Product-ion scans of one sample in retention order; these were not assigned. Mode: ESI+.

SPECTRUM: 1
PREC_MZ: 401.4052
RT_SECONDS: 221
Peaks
133.0887=100.0,
145.0848=41.4,
147.0370=6.9,
151.0181=6.7,
163.0893=14.0,
171.1299=9.6,
177.0695=42.5,
189.0016=27.0,
195.0613=20.2,
207.1484=27.6,
215.1126=21.7,
239.0584=8.4,
251.1352=51.2,
295.1663=31.1,
313.1412=49.3,
339.1514=8.7,
357.1243=35.7,
383.1594=14.8

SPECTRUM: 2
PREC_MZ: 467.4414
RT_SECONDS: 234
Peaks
167.9594=8.3,
194.9282=8.3,
257.0528=10.6,
292.0531=20.7,
306.9906=20.6,
335.2118=7.8,
353.0325=9.1,
361.1792=32.5,
376.1160=9.2,
379.0237=32.7,
420.0217=8.2,
423.1749=100.0,
432.0581=9.3,
439.4905=13.9,
447.3133=32.8,
449.2288=21.9,
451.1397=25.7,
451.9619=27.1

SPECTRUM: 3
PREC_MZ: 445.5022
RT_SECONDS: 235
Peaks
133.0793=98.8,
145.0754=60.3,
162.9901=17.1,
170.9621=14.0,
177.0458=68.0,
189.0143=50.2,
195.1181=32.5,
207.0598=28.9,
215.0607=42.8,
233.0443=20.4,
239.0928=40.4,
251.0841=65.1,
295.1379=39.2,
339.1322=38.2,
357.1461=100.0,
401.2153=87.6,
427.1834=19.2,
429.2001=16.4

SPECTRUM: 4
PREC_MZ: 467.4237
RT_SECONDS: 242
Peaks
232.9901=7.9,
256.9907=9.5,
283.1160=12.4,
305.1030=20.5,
317.0181=16.1,
361.2570=52.3,
379.0217=14.6,
379.2820=7.3,
408.8654=16.2,
413.1466=12.6,
423.1560=100.0,
424.1551=15.0,
425.8032=8.6,
426.7228=15.2,
435.9917=17.7,
448.2434=8.0,
449.1942=23.5,
452.7100=23.2

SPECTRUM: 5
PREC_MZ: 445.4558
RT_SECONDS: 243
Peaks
133.0901=100.0,
145.0623=26.4,
177.0792=76.1,
189.0597=39.9,
195.1028=13.7,
207.0514=16.3,
215.1051=40.7,
221.0741=16.8,
239.1008=40.2,
251.1218=39.5,
283.0858=17.1,
295.1393=29.9,
339.1031=38.0,
357.1717=32.3,
383.1416=14.7,
401.1523=58.3,
402.1499=14.2,
427.1078=17.5

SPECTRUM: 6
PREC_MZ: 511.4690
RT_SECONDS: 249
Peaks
213.0231=15.6,
243.2115=7.7,
258.0529=6.2,
303.0844=9.0,
317.1469=5.9,
319.2719=17.3,
361.1145=13.2,
364.9594=5.0,
377.0844=16.5,
379.2740=14.4,
405.0501=29.3,
407.2720=7.2,
410.3342=8.4,
423.1483=7.7,
447.1467=8.3,
449.3573=6.1,
467.1953=100.0,
468.2106=16.0

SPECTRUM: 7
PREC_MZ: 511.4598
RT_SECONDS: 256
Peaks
259.1469=9.4,
301.0843=14.9,
317.0991=19.2,
341.3653=9.4,
357.0219=12.3,
361.2412=15.2,
393.2404=7.6,
423.8967=9.8,
448.9308=10.7,
449.1558=7.2,
465.0534=10.6,
467.2070=100.0,
468.0548=9.2,
488.0547=21.0,
493.0393=13.8,
493.2370=24.9,
494.2092=11.6,
500.5221=29.0

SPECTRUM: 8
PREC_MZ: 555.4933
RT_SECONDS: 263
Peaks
273.1167=11.6,
317.1419=24.6,
361.0571=20.7,
361.1794=9.9,
362.1471=10.0,
403.9591=8.4,
423.2683=21.2,
449.1309=23.4,
467.2377=38.5,
492.0014=16.6,
493.2235=14.9,
511.2358=100.0,
512.1737=28.7,
513.1813=11.2,
521.0719=27.7,
527.2402=8.3,
532.0222=14.1,
537.1764=59.7

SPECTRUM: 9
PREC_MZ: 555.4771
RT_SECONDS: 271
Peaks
276.8345=34.8,
290.9596=34.7,
300.0499=40.2,
310.9907=34.6,
361.0610=30.9,
374.1472=30.5,
381.9911=35.7,
405.1596=47.3,
449.4291=62.0,
491.2357=100.0,
492.0584=30.2,
494.1956=34.7,
497.1452=51.4,
509.9801=30.6,
511.1347=97.1,
511.3549=31.9,
518.1472=37.3,
518.9600=31.6

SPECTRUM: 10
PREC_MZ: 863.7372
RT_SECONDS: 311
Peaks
413.0707=10.9,
415.0746=14.9,
425.6523=10.2,
427.2066=14.0,
429.1411=35.2,
431.1479=28.5,
439.1712=16.2,
441.1716=14.0,
445.2048=20.1,
451.1127=18.9,
455.1541=100.0,
456.1375=41.1,
457.1840=20.5,
459.1764=9.3,
463.0859=13.5,
471.1566=22.9,
812.8720=9.0,
844.4927=12.1

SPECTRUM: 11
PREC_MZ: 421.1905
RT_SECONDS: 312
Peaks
133.0815=8.7,
228.8638=10.9,
236.1023=6.8,
273.0974=6.3,
289.0879=8.4,
291.1483=6.2,
295.0959=9.5,
325.1097=10.2,
337.1974=7.4,
347.1573=6.9,
365.2153=12.8,
383.2299=46.1,
384.2385=11.5,
385.1855=6.4,
401.2015=100.0,
402.1502=37.5,
403.1948=20.1,
410.6744=12.9

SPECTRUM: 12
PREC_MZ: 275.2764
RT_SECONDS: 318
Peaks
147.0159=100.0,
159.0422=18.9,
160.9467=10.7,
173.1104=16.5,
174.9864=11.2,
177.0405=34.1,
187.0000=12.1,
188.9596=11.0,
201.0656=51.7,
205.0378=10.4,
213.1430=17.5,
216.0199=14.7,
229.0849=33.6,
231.0087=16.0,
233.0851=22.7,
247.0623=21.0,
256.0209=15.7,
257.0820=100.0

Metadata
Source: Fungi
Instrument: amaZon X
Preparation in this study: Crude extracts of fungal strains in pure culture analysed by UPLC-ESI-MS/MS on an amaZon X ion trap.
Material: crude extract of pure fungal culture
Setting: root endosphere isolate
Method: UPLC-ESI-MS/MS, amaZon X
Project: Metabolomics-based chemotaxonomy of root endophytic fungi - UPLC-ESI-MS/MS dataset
